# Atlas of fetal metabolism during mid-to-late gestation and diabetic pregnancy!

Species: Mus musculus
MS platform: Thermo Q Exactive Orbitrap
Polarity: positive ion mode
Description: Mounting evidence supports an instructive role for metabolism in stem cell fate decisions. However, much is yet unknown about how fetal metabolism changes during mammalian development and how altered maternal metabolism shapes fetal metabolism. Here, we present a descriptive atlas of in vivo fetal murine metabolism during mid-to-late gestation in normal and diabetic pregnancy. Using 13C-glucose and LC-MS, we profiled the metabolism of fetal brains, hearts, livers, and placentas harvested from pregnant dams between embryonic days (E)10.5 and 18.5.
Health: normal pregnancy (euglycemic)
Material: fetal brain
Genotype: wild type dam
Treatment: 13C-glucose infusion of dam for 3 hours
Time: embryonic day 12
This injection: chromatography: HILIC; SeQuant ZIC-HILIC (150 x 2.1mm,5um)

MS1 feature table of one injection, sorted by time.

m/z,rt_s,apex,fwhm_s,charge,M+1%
212.130,14,5.3e4,17,-,-
161.117,18,5.1e3,35,-,-
468.387,21,4.4e3,34,-,-
212.059,25,4.7e4,27,-,-
171.119,25,8.2e3,38,-,-
212.139,28,1.0e4,38,-,-
129.127,28,4.2e3,31,-,-
245.210,31,4.5e3,27,-,-
212.117,41,1.6e4,24,-,-
216.195,41,5.2e3,48,-,-
408.366,41,4.7e3,37,-,-
180.112,41,4.0e3,30,-,-
194.153,45,7.0e3,38,-,-
159.101,45,4.7e3,41,-,-
222.111,45,4.0e3,20,-,-
292.034,48,6.6e3,51,-,-
150.091,48,5.2e3,45,-,-
190.143,48,4.3e3,27,-,-
141.065,48,4.2e3,20,-,-
211.847,55,5.7e3,54,-,-
120.972,55,4.7e3,31,-,-
137.024,55,4.6e3,44,-,-
394.044,55,4.5e3,24,-,-
212.121,58,1.3e4,55,-,-
218.110,58,5.6e3,37,-,-
526.428,58,4.9e3,13,-,-
645.123,58,4.7e3,58,-,-
283.101,58,4.5e3,20,-,-
110.060,58,4.4e3,20,-,-
229.126,58,4.2e3,31,-,-
171.185,62,1.0e4,55,-,-
185.128,62,4.6e3,30,-,-
225.195,62,4.3e3,27,-,-
305.250,62,4.3e3,27,-,-
212.073,65,1.2e4,24,-,-
370.184,65,5.4e3,48,-,-
137.983,65,5.0e3,58,-,-
212.114,69,1.4e4,27,-,-
317.152,69,6.1e3,41,-,-
299.159,69,5.4e3,30,-,-
423.247,72,4.8e3,27,-,-
212.129,79,7.0e4,44,-,-
734.495,85,1.9e5,12,-,-
738.502,88,2.4e5,12,-,-
854.565,88,2.4e5,12,-,-
350.205,88,2.4e5,14,-,-
860.612,88,2.3e5,11,-,-
81.618,88,1.8e5,20,-,-
89.618,88,1.7e5,14,-,-
90.066,88,1.5e5,20,-,-
544.360,90,2.2e5,29,-,-
754.567,90,2.0e5,17,-,-
445.969,90,1.9e5,14,-,-
296.294,93,2.4e5,29,-,-
70.820,93,2.4e5,34,-,-
451.387,93,2.3e5,29,-,-
589.564,93,2.3e5,26,-,-
78.279,93,1.8e5,14,-,-
87.510,93,1.7e5,20,-,-
135.116,96,2.4e5,26,-,-
467.382,96,2.3e5,31,-,-
468.188,96,2.2e5,20,-,-
304.247,96,1.9e5,29,-,-
348.200,99,2.2e5,20,-,-
273.289,99,1.8e5,35,-,-
118.065,102,2.3e5,26,-,-
480.307,105,2.4e5,17,-,-
344.242,105,2.1e5,17,-,-
331.294,105,2.1e5,20,-,-
244.190,108,2.4e5,12,-,-
128.107,108,1.9e5,29,-,-
95.085,108,1.7e5,38,-,-
468.306,111,2.1e5,20,-,-
277.235,111,2.1e5,17,-,-
137.095,111,1.7e5,12,-,-
258.270,111,1.4e5,20,-,-
339.343,113,1.3e5,14,-,-
186.112,116,2.1e5,14,-,-
188.164,116,1.9e5,11,-,-
230.139,119,2.2e5,135,-,-
218.155,119,2.1e5,12,-,-
226.143,119,2.0e5,42,-,-
214.143,119,1.9e5,15,-,-
260.148,119,1.3e5,21,-,-
301.127,122,2.1e5,15,-,-
144.101,122,1.8e5,36,-,-
285.132,122,1.8e5,12,-,-
348.309,122,1.1e5,33,-,-
124.087,125,2.2e5,30,-,-
359.314,125,1.7e5,45,-,-
262.164,125,1.0e5,24,-,-
258.169,125,7.9e4,28,-,-
146.117,128,2.4e5,28,-,-
282.238,128,1.6e5,18,-,-
194.117,128,1.3e5,225,-,-
383.325,128,1.1e5,34,-,-
107.085,128,6.4e4,19,-,-
509.277,128,5.5e4,28,-,-
469.398,131,2.2e5,25,-,-
168.122,131,1.9e5,31,-,-
162.112,131,1.5e5,31,-,-
206.138,131,1.0e5,25,-,-
125.071,131,1.0e5,22,-,-
130.086,131,8.2e4,50,-,-
377.344,131,8.0e4,28,-,-
381.295,134,2.2e5,40,1,26
327.335,134,1.5e5,42,-,-
173.128,134,1.3e5,28,-,-
400.242,134,1.2e5,308,-,-
590.358,137,1.2e5,31,1,45
100.076,137,1.0e5,28,-,-
152.106,137,9.0e4,44,-,-
579.366,137,7.5e4,28,-,-
282.207,137,6.9e4,19,-,-
248.148,137,6.4e4,37,-,-
353.265,137,6.2e4,28,-,-
192.086,137,5.6e4,22,-,-
214.154,140,2.3e5,44,-,-
301.106,140,9.4e4,34,-,-
304.210,140,8.4e4,56,-,-
120.055,140,5.4e4,19,-,-
192.132,143,5.5e4,16,-,-
280.215,143,4.4e4,16,-,-
136.061,147,1.1e5,41,-,-
146.072,147,8.0e4,50,-,-
383.216,147,6.8e4,143,-,-
302.109,147,3.8e4,22,-,-
329.003,147,3.4e4,143,-,-
146.980,150,2.0e5,35,-,-
404.325,150,1.1e5,19,-,-
218.174,150,3.8e4,25,-,-
139.017,150,3.5e4,140,-,-
159.112,153,6.3e4,111,-,-
124.052,153,5.8e4,19,-,-
161.091,153,5.8e4,38,-,-
150.058,153,5.4e4,31,-,-
246.133,153,4.2e4,137,-,-
330.168,153,3.5e4,184,-,-
633.313,153,3.3e4,28,-,-
332.330,153,2.6e4,31,-,-
212.082,156,6.3e4,28,-,-
190.049,156,4.0e4,134,-,-
190.131,156,2.5e4,25,-,-
123.040,159,9.4e4,19,-,-
282.325,159,9.0e4,16,-,-
240.141,159,6.6e4,156,-,-
247.110,159,6.2e4,50,-,-
123.060,159,5.3e4,16,-,-
174.021,159,3.5e4,28,-,-
123.092,159,2.9e4,25,-,-
170.124,159,1.8e4,22,-,-
212.062,162,8.6e4,25,-,-
147.076,162,7.0e4,32,-,-
123.059,162,6.6e4,25,-,-
170.092,162,6.4e4,47,-,-
155.081,162,5.7e4,38,-,-
635.330,162,4.5e4,16,-,-
262.023,162,3.5e4,38,-,-
167.092,162,2.1e4,22,-,-
176.127,165,1.8e5,35,-,-
291.190,165,1.2e5,50,-,-
250.092,165,7.3e4,32,-,-
200.139,165,5.3e4,29,-,-
148.033,165,3.3e4,35,-,-
175.050,165,3.0e4,32,-,-
188.119,165,3.0e4,31,-,-
157.097,165,2.7e4,131,-,-
143.081,165,2.6e4,79,-,-
434.193,165,2.4e4,16,-,-
212.032,165,2.1e4,42,-,-
148.022,165,1.6e4,22,-,-
157.122,165,1.5e4,22,-,-
204.122,168,1.9e5,60,-,-
234.133,168,1.1e5,72,-,-
210.079,168,5.4e4,38,-,-
219.169,168,5.0e4,41,-,-
189.123,168,3.8e4,60,-,-
170.081,168,3.7e4,48,-,-
380.085,168,2.6e4,35,-,-
196.094,168,2.4e4,41,-,-
421.196,168,2.2e4,22,-,-
138.054,168,2.1e4,44,-,-
277.175,168,1.9e4,32,-,-
304.298,172,3.9e4,47,-,-
124.039,172,3.7e4,48,-,-
146.165,172,3.5e4,57,-,-
128.953,172,2.7e4,60,-,-
216.066,172,2.3e4,51,-,-
252.047,172,2.3e4,109,-,-
279.133,172,2.1e4,41,-,-
225.159,172,2.0e4,25,-,-
266.137,172,2.0e4,35,-,-
252.108,172,1.9e4,38,-,-
405.198,172,1.6e4,54,-,-
212.176,175,3.1e4,70,-,-
219.133,175,3.0e4,41,-,-
232.165,175,2.8e4,13,-,-
173.080,175,2.8e4,102,-,-
85.028,175,2.6e4,48,-,-
111.080,175,1.4e4,25,-,-
150.054,178,7.7e4,32,-,-
286.102,178,6.1e4,41,-,-
462.150,178,5.5e4,29,-,-
140.034,178,4.2e4,32,-,-
256.058,178,3.6e4,60,-,-
377.144,178,2.6e4,38,-,-
154.060,178,2.2e4,41,-,-
212.077,178,2.2e4,89,-,-
305.084,178,1.4e4,22,-,-
169.060,181,3.7e4,48,-,-
232.144,181,3.6e4,44,-,-
219.018,181,2.6e4,38,-,-
178.053,181,1.9e4,64,-,-
309.325,181,1.9e4,44,-,-
232.138,181,1.7e4,35,-,-
245.058,181,1.6e4,19,-,-
223.107,181,1.5e4,29,-,-
240.101,184,9.0e4,41,1,21
206.080,184,6.1e4,32,-,-
232.114,184,4.2e4,38,-,-
312.129,184,4.1e4,41,-,-
148.133,184,3.3e4,32,-,-
232.058,184,2.2e4,26,-,-
169.133,184,1.8e4,112,-,-
234.120,184,1.7e4,35,-,-
118.122,184,1.7e4,28,-,-
116.070,187,7.4e4,156,-,-
220.156,187,4.9e4,45,-,-
212.013,187,3.8e4,50,-,-
229.081,187,2.3e4,35,-,-
211.143,187,1.8e4,58,-,-
243.136,187,1.4e4,45,-,-
224.091,187,1.4e4,22,-,-
187.096,187,1.4e4,29,-,-
180.044,187,1.3e4,41,-,-
283.102,191,9.7e4,41,1,13
134.081,191,6.3e4,32,-,-
220.029,191,5.0e4,42,-,-
164.066,191,4.0e4,137,-,-
212.011,191,3.5e4,54,-,-
203.102,191,2.7e4,54,-,-
234.198,191,1.4e4,29,-,-
353.205,191,1.1e4,38,-,-
384.219,191,1.1e4,54,-,-
453.186,194,1.4e5,38,1,17
258.073,194,1.4e5,42,1,9
220.151,194,1.2e5,38,1,10
246.113,194,7.9e4,51,-,-
151.061,194,5.6e4,41,-,-
220.032,194,5.1e4,22,-,-
264.081,194,3.9e4,42,-,-
464.204,194,3.7e4,80,-,-
274.164,194,3.0e4,67,-,-
171.137,194,2.6e4,41,-,-
217.179,194,2.2e4,112,-,-
215.163,194,2.2e4,106,-,-
220.135,194,2.1e4,42,-,-
251.053,194,2.0e4,54,-,-
186.123,194,1.8e4,99,-,-
177.054,194,1.6e4,84,-,-
270.180,194,1.3e4,16,-,-
461.208,197,1.2e5,38,1,23
220.128,197,9.0e4,42,-,-
165.086,197,3.9e4,45,-,-
220.131,197,3.7e4,57,-,-
220.099,197,2.9e4,41,-,-
203.110,197,2.5e4,51,-,-
223.095,197,2.3e4,115,-,-
274.273,197,1.2e4,38,-,-
220.108,200,1.0e5,51,-,-
150.112,200,6.4e4,51,-,-
479.190,200,5.3e4,45,-,-
220.203,200,4.8e4,54,-,-
113.034,200,4.7e4,41,-,-
220.096,200,4.0e4,35,-,-
217.081,200,3.9e4,60,-,-
281.294,200,2.4e4,48,-,-
151.086,200,1.5e4,73,-,-
480.229,200,1.4e4,29,-,-
227.102,200,1.3e4,79,-,-
323.094,200,1.3e4,32,-,-
271.113,203,3.6e4,35,-,-
98.023,203,2.6e4,48,-,-
346.072,203,2.2e4,38,-,-
269.100,203,2.1e4,26,-,-
191.048,203,1.3e4,32,-,-
220.106,207,1.1e5,51,-,-
184.096,207,1.1e5,54,-,-
221.115,207,5.6e4,51,-,-
324.090,207,5.1e4,51,-,-
220.103,207,4.3e4,45,-,-
220.139,207,2.8e4,42,-,-
273.119,207,2.7e4,35,-,-
305.123,207,2.3e4,51,-,-
245.117,207,2.2e4,51,-,-
272.116,207,1.7e4,32,-,-
257.112,207,1.6e4,38,-,-
323.180,210,2.1e5,51,1,15
258.107,210,2.0e5,38,1,10
390.221,210,3.3e4,57,-,-
256.117,210,3.1e4,48,-,-
245.094,210,2.6e4,48,-,-
81.045,210,2.0e4,118,-,-
314.090,210,1.6e4,26,-,-
346.159,210,1.6e4,38,-,-
192.167,210,1.4e4,22,-,-
160.060,210,1.2e4,32,-,-
114.055,213,1.6e5,16,-,-
160.096,213,1.2e5,130,-,-
220.080,213,9.9e4,54,-,-
242.112,213,4.3e4,48,-,-
135.075,213,3.6e4,38,-,-
182.047,213,2.5e4,51,-,-
519.246,213,2.1e4,64,-,-
480.193,213,1.5e4,22,-,-
122.060,213,1.4e4,60,-,-
143.070,213,1.4e4,16,-,-
277.198,213,1.0e4,23,-,-
272.149,213,1.0e4,13,-,-
90.055,216,6.8e4,48,-,-
182.055,216,5.1e4,45,-,-
134.072,216,4.6e4,26,-,-
238.070,216,4.3e4,16,-,-
234.981,216,4.1e4,38,-,-
220.092,216,3.2e4,48,-,-
173.091,216,2.0e4,89,-,-
236.112,216,1.7e4,96,-,-
246.144,216,1.4e4,45,-,-
256.164,219,1.0e5,158,-,-
245.148,219,6.1e4,108,-,-
313.174,219,5.4e4,219,-,-
192.086,219,4.9e4,41,-,-
401.100,219,2.8e4,32,-,-
446.068,219,2.4e4,38,-,-
363.156,219,1.7e4,19,-,-
193.001,219,1.4e4,60,-,-
205.118,219,1.3e4,26,-,-
180.086,219,1.2e4,19,-,-
146.081,223,1.7e5,48,1,8
168.032,223,1.1e5,32,-,-
258.169,223,9.0e4,16,-,-
142.086,223,7.9e4,70,-,-
137.058,223,4.7e4,29,-,-
228.268,223,3.8e4,44,-,-
211.995,223,3.2e4,35,-,-
355.171,223,2.8e4,19,-,-
347.148,223,2.1e4,25,-,-
156.065,223,1.8e4,61,-,-
139.042,223,1.8e4,23,-,-
135.066,223,1.8e4,106,-,-
126.022,223,1.6e4,26,-,-
276.179,226,1.8e5,83,1,17
215.138,226,1.3e5,23,-,-
152.037,226,6.8e4,38,-,-
146.117,226,5.9e4,44,-,-
333.175,226,5.3e4,19,-,-
139.050,226,5.2e4,89,-,-
171.076,226,4.9e4,51,-,-
271.273,226,3.6e4,32,-,-
190.014,226,3.0e4,35,-,-
235.117,226,3.0e4,122,-,-
136.044,226,2.3e4,26,-,-
208.063,226,2.1e4,41,-,-
200.091,226,2.1e4,51,-,-
114.061,226,2.0e4,16,-,-
138.054,226,1.6e4,38,-,-
533.225,226,1.3e4,23,-,-
162.997,226,1.3e4,23,-,-
300.288,226,1.3e4,19,-,-
104.059,226,1.0e4,26,-,-
210.133,229,4.6e4,38,-,-
115.086,229,4.2e4,19,-,-
276.194,229,4.1e4,213,-,-
136.048,229,3.8e4,32,-,-
186.075,229,3.1e4,41,-,-
218.102,229,2.6e4,58,-,-
242.157,229,2.5e4,74,-,-
185.058,229,2.2e4,38,-,-
302.304,229,1.8e4,25,-,-
328.137,229,1.3e4,44,-,-
240.170,229,1.1e4,32,-,-
166.062,232,1.3e5,16,-,-
385.195,232,8.2e4,28,1,20
141.065,232,8.1e4,42,-,-
180.032,232,5.2e4,35,-,-
115.063,232,3.9e4,35,-,-
413.122,232,3.1e4,45,-,-
214.050,232,2.6e4,22,-,-
423.082,232,2.5e4,38,-,-
152.056,232,2.2e4,38,-,-
503.214,232,1.4e4,22,-,-
187.096,232,1.1e4,22,-,-
166.106,235,1.0e5,19,-,-
237.086,235,9.0e4,22,-,-
166.027,235,8.8e4,29,-,-
325.152,235,7.9e4,35,-,-
166.143,235,7.1e4,25,-,-
229.154,235,5.5e4,55,-,-
294.153,235,5.0e4,32,-,-
103.054,235,3.8e4,13,-,-
